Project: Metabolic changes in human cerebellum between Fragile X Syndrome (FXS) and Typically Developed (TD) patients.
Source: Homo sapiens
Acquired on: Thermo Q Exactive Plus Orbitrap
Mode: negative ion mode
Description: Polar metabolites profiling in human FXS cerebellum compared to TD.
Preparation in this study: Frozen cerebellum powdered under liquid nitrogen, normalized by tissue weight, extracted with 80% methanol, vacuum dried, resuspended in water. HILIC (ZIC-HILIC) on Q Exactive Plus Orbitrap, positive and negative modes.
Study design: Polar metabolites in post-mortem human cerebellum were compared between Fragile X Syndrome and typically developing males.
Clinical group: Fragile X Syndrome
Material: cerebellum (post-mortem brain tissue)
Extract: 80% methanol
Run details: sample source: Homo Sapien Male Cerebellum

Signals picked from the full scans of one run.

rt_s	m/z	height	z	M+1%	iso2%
10	131.035	1.3e5	-	-	-
10	120.056	1.3e5	-	-	-
10	134.035	1.2e5	-	-	-
10	148.051	1.2e5	-	-	-
10	159.066	1.1e5	-	-	-
10	163.062	1.1e5	-	-	-
10	186.078	1.1e5	-	-	-
10	130.040	1.1e5	-	-	-
10	118.040	1.0e5	-	-	-
10	147.067	1.0e5	-	-	-
10	105.045	9.8e4	-	-	-
10	136.051	9.6e4	-	-	-
10	133.051	9.0e4	-	-	-
10	162.066	8.9e4	-	-	-
10	121.051	8.2e4	-	-	-
10	144.056	6.9e4	-	-	-
10	124.050	6.3e4	-	-	-
10	198.078	6.0e4	-	-	-
10	187.062	6.0e4	-	-	-
10	146.071	5.8e4	-	-	-
10	149.046	4.5e4	-	-	-
10	177.077	4.3e4	-	-	-
10	146.035	3.3e4	-	-	-
10	108.019	3.3e4	-	-	-
10	216.089	3.2e4	-	-	-
10	201.077	3.2e4	-	-	-
10	134.071	2.3e4	-	-	-
10	108.055	2.3e4	-	-	-
10	239.105	2.2e4	-	-	-
10	183.102	1.7e4	-	-	-
10	232.084	1.6e4	-	-	-
10	224.093	1.6e4	-	-	-
11	75.007	1.4e5	-	-	-
11	72.008	1.9e4	-	-	-
11	170.101	1.7e4	-	-	-
11	199.097	1.7e4	-	-	-
14	150.066	5.3e4	-	-	-
14	138.066	4.9e4	-	-	-
14	111.055	4.6e4	-	-	-
14	125.035	3.8e4	-	-	-
14	110.035	3.7e4	-	-	-
14	166.061	2.5e4	-	-	-
14	122.032	2.1e4	-	-	-
14	101.034	1.9e4	-	-	-
14	255.246	1.8e4	-	-	-
16	130.086	2.3e4	-	-	-
16	111.044	2.2e4	-	-	-
17	201.113	2.2e4	-	-	-
18	97.028	3.2e4	-	-	-
18	93.016	2.0e4	-	-	-
18	190.848	1.9e4	-	-	-
18	168.102	1.7e4	-	-	-
18	146.060	1.7e4	-	-	-
20	94.992	2.2e4	-	-	-
20	91.930	2.1e4	-	-	-
20	155.070	1.8e4	-	-	-
20	134.922	1.6e4	-	-	-
21	107.049	2.8e4	-	-	-
21	96.976	2.1e4	-	-	-
21	255.247	1.6e4	-	-	-
23	156.066	2.4e4	-	-	-
23	137.940	2.4e4	-	-	-
24	95.979	1.9e4	-	-	-
24	189.131	1.7e4	-	-	-
26	136.051	1.5e5	-	-	-
26	138.066	1.1e5	-	-	-
26	131.035	1.1e5	-	-	-
26	147.067	7.8e4	-	-	-
26	95.024	7.0e4	-	-	-
26	93.008	5.2e4	-	-	-
26	187.061	4.3e4	-	-	-
26	159.918	2.7e4	-	-	-
26	239.105	2.0e4	-	-	-
26	214.072	2.0e4	-	-	-
27	96.959	1.6e4	-	-	-
29	91.029	1.6e5	-	-	-
29	131.035	6.8e4	-	-	-
32	151.075	1.7e4	-	-	-
32	91.930	1.6e4	-	-	-
33	186.114	2.0e4	-	-	-
33	135.970	1.8e4	-	-	-
33	99.044	1.7e4	-	-	-
36	107.043	1.5e5	-	-	-
36	82.040	1.5e5	-	-	-
36	122.035	1.5e5	-	-	-
36	124.051	1.5e5	-	-	-
36	138.066	1.4e5	-	-	-
36	159.067	1.4e5	-	-	-
36	111.055	1.3e5	-	-	-
36	99.019	1.3e5	-	-	-
36	133.051	1.2e5	-	-	-
36	121.051	1.2e5	-	-	-
36	86.023	1.2e5	-	-	-
36	114.019	1.2e5	-	-	-
36	81.044	1.2e5	-	-	-
36	110.035	1.1e5	-	-	-
36	162.066	9.9e4	-	-	-
36	173.082	9.4e4	-	-	-
36	95.024	9.3e4	-	-	-
36	125.035	9.3e4	-	-	-
36	108.019	8.7e4	-	-	-
36	93.008	8.6e4	-	-	-
36	146.071	7.3e4	-	-	-
36	152.046	7.3e4	-	-	-
36	202.073	7.3e4	-	-	-
36	97.039	7.2e4	-	-	-
36	173.046	7.0e4	-	-	-
36	161.082	6.7e4	-	-	-
36	172.062	6.7e4	-	-	-
36	165.077	6.3e4	-	-	-
36	108.055	6.2e4	-	-	-
36	213.089	5.9e4	-	-	-
36	161.046	5.2e4	-	-	-
36	140.046	5.0e4	-	-	-
36	100.039	4.9e4	-	-	-
36	116.024	4.5e4	-	-	-
36	225.089	4.3e4	-	-	-
36	191.093	4.2e4	-	-	-
36	113.034	4.1e4	-	-	-
36	98.035	3.9e4	-	-	-
36	184.062	3.9e4	-	-	-
36	190.073	3.8e4	-	-	-
36	183.067	3.6e4	-	-	-
36	166.061	3.6e4	-	-	-
36	210.078	3.3e4	-	-	-
36	110.043	3.0e4	-	-	-
36	188.057	2.9e4	-	-	-
36	230.105	2.7e4	-	-	-
36	115.050	2.5e4	-	-	-
36	116.034	2.4e4	-	-	-
36	204.089	2.2e4	-	-	-
36	252.101	2.1e4	-	-	-
36	229.084	1.9e4	-	-	-
36	267.100	1.9e4	-	-	-
36	127.014	1.7e4	-	-	-
38	199.097	1.9e4	-	-	-
39	108.038	2.8e4	-	-	-
39	183.138	2.1e4	-	-	-
40	93.000	2.0e4	-	-	-
40	220.887	1.9e4	-	-	-
42	207.139	2.7e4	-	-	-
42	113.023	2.3e4	-	-	-
42	95.979	2.2e4	-	-	-
42	111.044	1.9e4	-	-	-
42	209.949	1.8e4	-	-	-
43	116.071	1.7e4	-	-	-
45	156.066	1.9e4	-	-	-
45	199.061	1.6e4	-	-	-
45	255.100	2.2e4	-	-	-
46	131.035	1.5e5	-	-	-
46	118.040	1.2e5	-	-	-
46	189.077	9.9e4	-	-	-
46	198.078	8.7e4	-	-	-
46	187.062	6.4e4	-	-	-
46	172.062	6.3e4	-	-	-
46	213.089	5.7e4	-	-	-
46	202.073	5.7e4	-	-	-
46	146.035	4.1e4	-	-	-
46	190.073	3.3e4	-	-	-
46	237.090	3.2e4	-	-	-
46	150.030	3.2e4	-	-	-
46	228.089	3.1e4	-	-	-
46	183.067	3.0e4	-	-	-
46	214.072	2.9e4	-	-	-
46	191.093	2.9e4	-	-	-
46	242.105	2.5e4	-	-	-
46	243.100	2.5e4	-	-	-
46	230.104	2.4e4	-	-	-
46	130.050	2.1e4	-	-	-
46	229.084	1.9e4	-	-	-
46	224.094	1.9e4	-	-	-
46	227.105	1.8e4	-	-	-
46	232.084	1.8e4	-	-	-
46	226.073	1.6e4	-	-	-
48	137.923	2.0e4	-	-	-
49	114.933	1.1e5	-	-	-
49	186.114	2.1e4	-	-	-
49	255.247	2.0e4	-	-	-
51	159.918	2.9e4	-	-	-
51	82.953	2.1e4	-	-	-
54	147.067	1.0e5	-	-	-
54	111.055	8.5e4	-	-	-
54	210.078	3.2e4	-	-	-
54	97.028	2.9e4	-	-	-
54	72.008	2.3e4	-	-	-
54	122.024	2.0e4	-	-	-
54	126.055	1.8e4	-	-	-
54	113.023	1.7e4	-	-	-
55	131.035	1.5e5	-	-	-
55	230.104	2.4e4	-	-	-
55	82.960	1.9e4	-	-	-
55	124.000	1.6e4	-	-	-
57	82.953	2.2e4	-	-	-
58	169.086	2.3e4	-	-	-
59	75.007	1.5e5	-	-	-
59	113.034	4.1e4	-	-	-
59	225.089	3.9e4	-	-	-
59	113.060	2.2e4	-	-	-
59	239.105	1.9e4	-	-	-
59	213.143	1.8e4	-	-	-
59	209.949	1.8e4	-	-	-
61	114.933	1.4e5	-	-	-
62	155.070	2.0e4	-	-	-
64	138.066	1.3e5	-	-	-
64	175.062	1.2e5	-	-	-
64	114.018	1.1e5	-	-	-
64	111.055	1.0e5	-	-	-
64	108.019	1.0e5	-	-	-
64	198.078	9.2e4	-	-	-
64	97.039	8.1e4	-	-	-
64	149.046	7.2e4	-	-	-
64	161.046	6.8e4	-	-	-
64	152.046	6.4e4	-	-	-
64	123.019	5.6e4	-	-	-
64	160.051	5.4e4	-	-	-
64	228.089	3.8e4	-	-	-
64	116.034	3.8e4	-	-	-
64	100.003	3.4e4	-	-	-
64	243.100	2.7e4	-	-	-
64	151.061	2.6e4	-	-	-
64	229.084	2.3e4	-	-	-
64	223.073	2.0e4	-	-	-
64	241.084	1.9e4	-	-	-
64	101.980	1.7e4	-	-	-
64	252.100	1.7e4	-	-	-
65	163.062	1.5e5	-	-	-
65	105.045	1.4e5	-	-	-
65	82.040	1.4e5	-	-	-
65	122.035	1.4e5	-	-	-
65	124.050	1.3e5	-	-	-
65	186.078	1.3e5	-	-	-
65	130.040	1.3e5	-	-	-
65	107.043	1.3e5	-	-	-
65	107.024	1.2e5	-	-	-
65	121.051	1.2e5	-	-	-
65	159.067	1.1e5	-	-	-
65	118.040	1.0e5	-	-	-
65	133.051	8.8e4	-	-	-
65	177.077	8.8e4	-	-	-
65	162.066	8.7e4	-	-	-
65	189.077	7.8e4	-	-	-
65	173.046	7.1e4	-	-	-
65	111.019	6.2e4	-	-	-
65	146.071	6.1e4	-	-	-
65	187.062	5.6e4	-	-	-
65	134.071	5.4e4	-	-	-
65	184.062	4.8e4	-	-	-
65	210.078	4.5e4	-	-	-
65	165.077	4.4e4	-	-	-
65	135.055	3.8e4	-	-	-
65	255.100	2.3e4	-	-	-
65	199.061	2.0e4	-	-	-
65	116.070	2.0e4	-	-	-
65	168.102	1.9e4	-	-	-
67	242.104	2.2e4	-	-	-
67	93.000	1.6e4	-	-	-
68	114.934	1.0e5	-	-	-
68	122.966	2.6e4	-	-	-
68	146.060	1.7e4	-	-	-
68	172.105	1.6e4	-	-	-
71	153.991	2.1e4	-	-	-
71	116.932	2.0e4	-	-	-
71	91.930	1.8e4	-	-	-
71	127.039	1.8e4	-	-	-
71	122.024	1.6e4	-	-	-
71	255.247	1.9e4	-	-	-
73	144.110	2.8e4	-	-	-
73	111.044	2.4e4	-	-	-
73	186.114	1.9e4	-	-	-
73	217.878	1.7e4	-	-	-
74	156.920	2.4e4	-	-	-
74	339.209	1.9e4	-	-	-
74	150.001	1.7e4	-	-	-
76	137.923	2.0e4	-	-	-
76	74.989	1.8e4	-	-	-
76	250.037	1.6e4	-	-	-
77	209.001	2.3e4	-	-	-
79	95.979	1.7e4	-	-	-
80	204.913	2.7e4	-	-	-
80	151.039	2.3e4	-	-	-
80	200.173	2.3e4	-	-	-
81	183.138	2.3e4	-	-	-
81	100.003	1.9e4	-	-	-
81	141.055	1.7e4	-	-	-
83	133.051	1.6e5	-	-	-
83	162.066	1.5e5	-	-	-
83	82.028	1.4e5	-	-	-
83	107.024	1.4e5	-	-	-
83	147.067	1.3e5	-	-	-
83	124.050	1.2e5	-	-	-
83	175.062	1.2e5	-	-	-
83	138.066	1.1e5	-	-	-
83	189.077	1.0e5	-	-	-
83	177.077	1.0e5	-	-	-
83	144.056	1.0e5	-	-	-
83	95.024	9.8e4	-	-	-
83	146.071	9.7e4	-	-	-
83	198.078	9.1e4	-	-	-
83	172.062	8.8e4	-	-	-
83	110.035	8.6e4	-	-	-
83	93.008	8.5e4	-	-	-
83	137.035	8.5e4	-	-	-
83	121.040	8.5e4	-	-	-
83	146.035	8.4e4	-	-	-
83	111.055	8.3e4	-	-	-
83	108.019	8.3e4	-	-	-
83	173.082	7.8e4	-	-	-
83	149.046	7.7e4	-	-	-
83	116.024	7.7e4	-	-	-
83	173.046	7.6e4	-	-	-
83	160.051	7.4e4	-	-	-
83	216.089	7.4e4	-	-	-
83	190.073	7.2e4	-	-	-
83	187.062	7.1e4	-	-	-
83	213.089	7.0e4	-	-	-
83	202.073	6.9e4	-	-	-
83	225.089	6.9e4	-	-	-
83	125.034	6.8e4	-	-	-
83	200.093	6.6e4	-	-	-
83	184.062	6.5e4	-	-	-
83	161.082	6.3e4	-	-	-
83	161.046	6.1e4	-	-	-
83	134.071	6.0e4	-	-	-
83	201.077	5.7e4	-	-	-
83	97.039	5.7e4	-	-	-
83	165.077	5.7e4	-	-	-
83	108.056	5.6e4	-	-	-
83	152.046	5.5e4	-	-	-
83	228.089	5.4e4	-	-	-
83	162.077	5.2e4	-	-	-
83	119.024	5.2e4	-	-	-
83	210.078	5.2e4	-	-	-
83	96.055	5.1e4	-	-	-
83	133.040	5.0e4	-	-	-
83	164.046	4.9e4	-	-	-
83	212.094	4.7e4	-	-	-
83	119.060	4.6e4	-	-	-
83	135.055	4.6e4	-	-	-
83	164.082	4.5e4	-	-	-
83	191.093	4.3e4	-	-	-
83	139.050	4.2e4	-	-	-
83	243.100	4.1e4	-	-	-
83	204.088	4.1e4	-	-	-
83	150.030	3.8e4	-	-	-
83	138.030	3.8e4	-	-	-
83	151.050	3.6e4	-	-	-
83	230.104	3.5e4	-	-	-
83	135.067	3.4e4	-	-	-
83	255.100	3.4e4	-	-	-
83	120.019	3.3e4	-	-	-
83	176.082	3.3e4	-	-	-
83	237.090	3.2e4	-	-	-
83	110.043	3.2e4	-	-	-
83	242.105	3.1e4	-	-	-
83	158.892	2.9e4	-	-	-
83	239.105	2.9e4	-	-	-
83	191.057	2.9e4	-	-	-
83	115.050	2.8e4	-	-	-
83	141.066	2.7e4	-	-	-
83	229.084	2.7e4	-	-	-
83	113.034	2.7e4	-	-	-
83	153.030	2.5e4	-	-	-
83	158.071	2.5e4	-	-	-
83	240.089	2.4e4	-	-	-
83	199.097	2.2e4	-	-	-
83	241.084	2.2e4	-	-	-
83	224.094	2.2e4	-	-	-
83	213.143	2.1e4	-	-	-
83	230.068	2.0e4	-	-	-
83	252.100	2.0e4	-	-	-
83	226.073	1.9e4	-	-	-
83	251.105	1.9e4	-	-	-
84	99.044	2.4e4	-	-	-
84	114.935	1.8e4	-	-	-
86	120.065	9.5e4	-	-	-
86	183.102	2.4e4	-	-	-
86	153.991	2.4e4	-	-	-
86	156.066	2.3e4	-	-	-
86	152.071	2.0e4	-	-	-
86	116.034	1.8e4	-	-	-
87	166.065	6.8e4	-	-	-
87	169.086	2.0e4	-	-	-
87	217.878	1.6e4	-	-	-
89	159.918	3.1e4	-	-	-
89	198.904	2.7e4	-	-	-
89	133.065	2.4e4	-	-	-
89	122.024	2.2e4	-	-	-
90	113.034	2.2e4	-	-	-
90	113.023	2.1e4	-	-	-
90	219.991	1.7e4	-	-	-
92	144.056	4.4e4	-	-	-
92	119.024	2.6e4	-	-	-
92	137.923	2.5e4	-	-	-
92	212.094	2.2e4	-	-	-
92	107.925	1.9e4	-	-	-
93	157.051	1.5e5	-	-	-
93	159.067	9.8e4	-	-	-
93	162.066	9.5e4	-	-	-
93	173.082	7.1e4	-	-	-
93	172.062	5.9e4	-	-	-
